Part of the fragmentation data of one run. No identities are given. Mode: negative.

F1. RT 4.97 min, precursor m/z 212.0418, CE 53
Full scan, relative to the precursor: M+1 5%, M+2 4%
61.9883(999) 91.9902(64)

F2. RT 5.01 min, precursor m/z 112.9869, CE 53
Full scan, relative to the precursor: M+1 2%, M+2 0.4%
68.9959(999)

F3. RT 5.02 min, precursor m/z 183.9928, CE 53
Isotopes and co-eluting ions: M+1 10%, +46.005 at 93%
68.9958(999) 69.9992(513) 112.9872(85) 113.9902(252)

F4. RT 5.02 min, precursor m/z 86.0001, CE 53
52.4016(39) 67.7134(41) 73.4100(47) 79.2886(44) 86.0001(999)

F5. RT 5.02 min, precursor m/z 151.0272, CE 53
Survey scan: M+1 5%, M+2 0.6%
67.0022(228) 91.9891(340) 91.9940(284) 108.0215(477) 109.0252(999)

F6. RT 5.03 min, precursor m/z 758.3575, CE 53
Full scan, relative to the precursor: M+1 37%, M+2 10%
79.9577(999) 80.9657(119) 106.9821(100) 514.2836(149) 515.2876(383)

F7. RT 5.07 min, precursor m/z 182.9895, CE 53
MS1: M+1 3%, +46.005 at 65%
68.9958(999) 112.9871(234)

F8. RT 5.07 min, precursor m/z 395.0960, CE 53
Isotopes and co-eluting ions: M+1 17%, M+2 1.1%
65.9985(172) 108.0216(907) 126.0323(106) 151.0274(999)

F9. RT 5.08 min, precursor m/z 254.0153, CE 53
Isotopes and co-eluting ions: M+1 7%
61.9883(999) 65.4232(43) 72.6079(46) 86.0615(51) 91.9921(59) 125.4807(46) 128.2294(52) 170.6352(52)

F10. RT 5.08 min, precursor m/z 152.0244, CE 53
55.9528(76) 59.9637(86) 65.9986(191) 67.0020(177) 91.9897(442) 108.0216(365) 109.0186(179) 109.0252(999) 124.8984(79) 127.0361(157)

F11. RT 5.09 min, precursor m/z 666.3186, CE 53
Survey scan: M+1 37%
79.9577(999) 80.9656(134) 91.9938(58) 106.9820(93) 514.2836(142) 515.2885(566)

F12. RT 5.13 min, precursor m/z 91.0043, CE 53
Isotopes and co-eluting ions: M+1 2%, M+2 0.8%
58.9667(900) 59.3826(879) 69.0740(966) 71.9047(999)

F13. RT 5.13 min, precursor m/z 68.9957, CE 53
53.5363(999) 57.3822(723) 59.6913(773) 66.4341(795)

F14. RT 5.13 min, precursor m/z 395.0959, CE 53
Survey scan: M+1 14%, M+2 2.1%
108.0215(743) 109.0249(298) 112.0735(135) 116.0857(162) 151.0270(999) 152.0312(193) 255.0776(171)

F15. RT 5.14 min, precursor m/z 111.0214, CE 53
50.4194(112) 58.9531(107) 91.9905(999) 111.0212(186)

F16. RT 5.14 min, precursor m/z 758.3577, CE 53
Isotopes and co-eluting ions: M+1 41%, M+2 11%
79.9578(999) 80.9661(99) 81.9537(378) 82.9621(43) 91.9917(41) 106.9824(88) 108.9779(46) 124.0094(47) 319.9833(44) 514.2869(104) 515.2872(253) 516.2874(514) 604.2777(44)

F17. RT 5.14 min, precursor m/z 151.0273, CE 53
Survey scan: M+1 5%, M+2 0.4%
78.8717(390) 78.9596(683) 91.9924(999) 131.0787(503)

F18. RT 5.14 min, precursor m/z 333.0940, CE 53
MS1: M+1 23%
89.0249(481) 91.9883(673) 91.9934(999) 171.1452(507)

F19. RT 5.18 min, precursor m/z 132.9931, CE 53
50.1108(47) 54.7399(50) 56.1557(48) 57.1130(49) 63.6412(51) 68.9958(999) 69.5453(54) 81.3490(69) 112.9870(131) 118.0753(72)

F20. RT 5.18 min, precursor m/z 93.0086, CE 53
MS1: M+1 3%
64.0068(336) 65.0146(869) 65.9988(261) 93.0103(999)

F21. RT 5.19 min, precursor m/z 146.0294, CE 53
57.8891(667) 63.8090(808) 63.8200(867) 73.7214(916) 95.9093(956) 123.7107(999)

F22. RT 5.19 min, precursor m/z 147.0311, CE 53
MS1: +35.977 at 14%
57.0345(457) 71.9606(366) 76.0523(379) 81.9469(353) 85.0299(544) 129.0208(999)

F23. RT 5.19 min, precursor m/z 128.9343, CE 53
51.0277(168) 84.9437(999) 85.0302(440) 91.9905(246)

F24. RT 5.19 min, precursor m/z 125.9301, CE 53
51.6432(124) 56.6481(139) 57.1326(140) 57.1790(145) 84.0712(154) 88.3995(171) 91.9923(999) 93.1449(171) 102.8047(176) 125.9303(627)

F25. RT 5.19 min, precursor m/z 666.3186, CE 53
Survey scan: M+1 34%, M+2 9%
75.0250(50) 79.9577(999) 80.9574(42) 80.9657(185) 81.9536(607) 81.9621(77) 82.9614(48) 91.9923(223) 106.9821(110) 108.9783(79) 515.2888(199) 516.2862(845) 625.9595(51)

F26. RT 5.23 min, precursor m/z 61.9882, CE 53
61.9884(999)

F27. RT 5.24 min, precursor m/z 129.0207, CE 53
84.9439(999) 85.0301(445) 91.9918(866) 113.1002(161)

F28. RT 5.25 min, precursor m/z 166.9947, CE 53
61.8727(173) 64.2070(178) 68.9958(999) 91.9933(262) 114.7610(219)

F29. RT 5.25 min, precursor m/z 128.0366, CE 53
55.3087(464) 62.8521(616) 91.9932(565) 104.3229(540) 108.4880(583) 112.4958(543) 118.4550(517) 128.0371(999)

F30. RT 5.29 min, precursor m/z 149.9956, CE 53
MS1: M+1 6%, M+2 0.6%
51.1889(153) 56.4485(178) 59.5910(160) 59.6344(177) 61.2728(161) 66.3583(170) 86.7118(206) 91.9907(899) 106.0061(454) 149.9961(999)

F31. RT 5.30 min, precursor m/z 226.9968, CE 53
51.4396(756) 55.9793(849) 59.7696(811) 65.8397(825) 69.0338(798) 88.7343(910) 90.2621(999) 112.5127(969) 131.3725(899) 133.6932(939) 161.3227(958) 225.2100(949)

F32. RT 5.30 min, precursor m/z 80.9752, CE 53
52.1679(813) 54.6772(893) 60.5384(870) 65.5731(999)

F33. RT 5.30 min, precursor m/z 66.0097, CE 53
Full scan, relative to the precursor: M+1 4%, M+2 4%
54.3669(10) 60.8711(12) 63.6324(10) 66.0098(999)

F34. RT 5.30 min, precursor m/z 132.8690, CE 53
62.0518(49) 68.9959(999) 91.9902(70) 112.9872(173) 132.8692(427)

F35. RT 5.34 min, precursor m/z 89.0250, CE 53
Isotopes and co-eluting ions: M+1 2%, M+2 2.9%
63.2499(15) 68.5872(16) 71.0140(38) 71.1292(18) 72.8274(17) 73.3393(16) 80.6211(21) 85.8128(18) 86.7113(18) 87.3278(18) 89.0251(999)

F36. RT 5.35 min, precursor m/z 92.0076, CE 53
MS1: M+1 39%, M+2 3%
52.9987(755) 64.3291(887) 66.0168(999) 86.7093(972)

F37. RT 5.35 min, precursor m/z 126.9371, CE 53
65.9463(89) 82.9465(999) 120.9548(101)

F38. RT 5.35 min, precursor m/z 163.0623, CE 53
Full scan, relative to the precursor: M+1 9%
58.1817(174) 71.0141(999) 71.0175(177) 71.0504(193) 71.6513(181)

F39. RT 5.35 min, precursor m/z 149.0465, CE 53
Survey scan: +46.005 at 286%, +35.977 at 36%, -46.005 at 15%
55.9122(534) 59.0138(590) 76.8803(603) 91.9893(999) 135.0367(597)

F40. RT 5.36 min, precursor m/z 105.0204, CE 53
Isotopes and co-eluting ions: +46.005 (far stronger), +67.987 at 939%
58.9869(448) 59.0136(336) 91.9886(578) 105.0206(999)

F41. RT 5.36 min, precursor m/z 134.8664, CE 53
52.9355(83) 58.9569(85) 65.0148(113) 89.0253(194) 91.9906(131) 92.0260(373) 134.8668(999)

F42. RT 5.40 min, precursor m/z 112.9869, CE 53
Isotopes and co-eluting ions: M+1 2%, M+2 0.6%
68.9959(999)

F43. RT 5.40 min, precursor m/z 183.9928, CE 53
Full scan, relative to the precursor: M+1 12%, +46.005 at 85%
68.9959(999) 69.9993(459) 91.9903(160) 112.9871(139) 113.9903(219)

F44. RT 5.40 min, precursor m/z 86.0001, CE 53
54.4315(65) 67.9327(70) 77.4553(83) 86.0002(999)

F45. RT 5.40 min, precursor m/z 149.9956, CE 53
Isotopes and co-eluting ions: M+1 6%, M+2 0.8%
57.0052(101) 65.9986(199) 91.9907(164) 108.0217(999)

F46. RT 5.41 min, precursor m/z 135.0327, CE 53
65.0145(470) 89.0248(591) 92.0263(999) 93.0404(354) 103.9966(308) 135.0325(721)

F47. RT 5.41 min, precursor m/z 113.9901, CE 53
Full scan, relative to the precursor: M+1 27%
65.0293(232) 68.9958(999) 69.0018(251) 69.9993(391)

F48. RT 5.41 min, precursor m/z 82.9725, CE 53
57.3350(999) 59.7053(766) 61.5572(747) 66.0691(871) 69.0524(806)

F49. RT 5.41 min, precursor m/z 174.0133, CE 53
52.6707(546) 54.6173(540) 55.2950(459) 56.2099(458) 63.4493(498) 91.9902(999) 95.5931(595) 123.0482(525) 156.2527(578)

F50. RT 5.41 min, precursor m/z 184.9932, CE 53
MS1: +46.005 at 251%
55.6844(203) 68.9959(999) 91.9903(473) 98.4692(251) 114.9911(267)

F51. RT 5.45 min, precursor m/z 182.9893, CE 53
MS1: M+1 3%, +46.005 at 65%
68.9958(999) 112.9871(246)

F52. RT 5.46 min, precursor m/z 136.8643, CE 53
51.4550(350) 59.1607(357) 59.3145(375) 64.7309(361) 69.3746(334) 86.6926(370) 91.9887(501) 107.7627(416) 136.8639(999)

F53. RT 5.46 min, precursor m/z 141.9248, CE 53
64.9175(312) 91.9904(999) 99.9269(779) 111.1261(409)

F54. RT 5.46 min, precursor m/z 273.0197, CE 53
68.9959(999) 86.9211(360) 139.9968(348) 161.9443(344) 180.1751(376) 237.2570(364)

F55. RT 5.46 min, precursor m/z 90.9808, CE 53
53.4782(759) 54.2540(873) 58.9993(932) 60.3355(775) 60.7612(954) 71.6122(999) 73.6740(914)

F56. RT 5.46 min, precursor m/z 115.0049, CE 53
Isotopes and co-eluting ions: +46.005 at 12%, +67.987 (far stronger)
60.0815(293) 63.9102(226) 91.9874(571) 91.9935(999)

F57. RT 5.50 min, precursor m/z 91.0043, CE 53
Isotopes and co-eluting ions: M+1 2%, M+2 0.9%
50.5201(814) 50.8339(759) 58.2419(870) 73.1323(992) 74.5458(999)

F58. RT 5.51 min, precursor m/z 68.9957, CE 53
50.3625(999)

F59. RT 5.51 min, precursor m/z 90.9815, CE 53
56.1760(864) 60.0746(999) 60.8501(752) 87.1700(944)

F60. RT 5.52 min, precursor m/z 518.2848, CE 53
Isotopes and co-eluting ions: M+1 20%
69.8934(69) 79.9579(188) 81.9535(685) 82.9617(90) 83.9583(93) 91.9900(125) 108.9787(84) 124.0635(71) 125.8443(75) 461.8807(104) 499.0957(82) 518.2881(999)

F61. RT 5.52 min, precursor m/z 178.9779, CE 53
50.0080(256) 65.4714(274) 78.1177(270) 84.9913(999) 85.3551(359) 100.3641(289) 150.6168(315)

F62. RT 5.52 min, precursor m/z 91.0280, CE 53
61.1195(999) 79.0876(854)

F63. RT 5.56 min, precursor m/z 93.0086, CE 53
58.9832(306) 65.0148(660) 65.9987(411) 93.0107(999)

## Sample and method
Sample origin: Mus musculus
MS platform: Thermo Q Exactive Orbitrap
Dose: 3 µg per mouse
Treatment: intracerebroventricular leptin
Material: duodenum intestinal content
Time: 4 h after injection
This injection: sample source: Intestinal content; chromatography: HILIC; Merck SeQuant ZIC-HILIC (150 x 2.1 mm, 5 µm)
Title: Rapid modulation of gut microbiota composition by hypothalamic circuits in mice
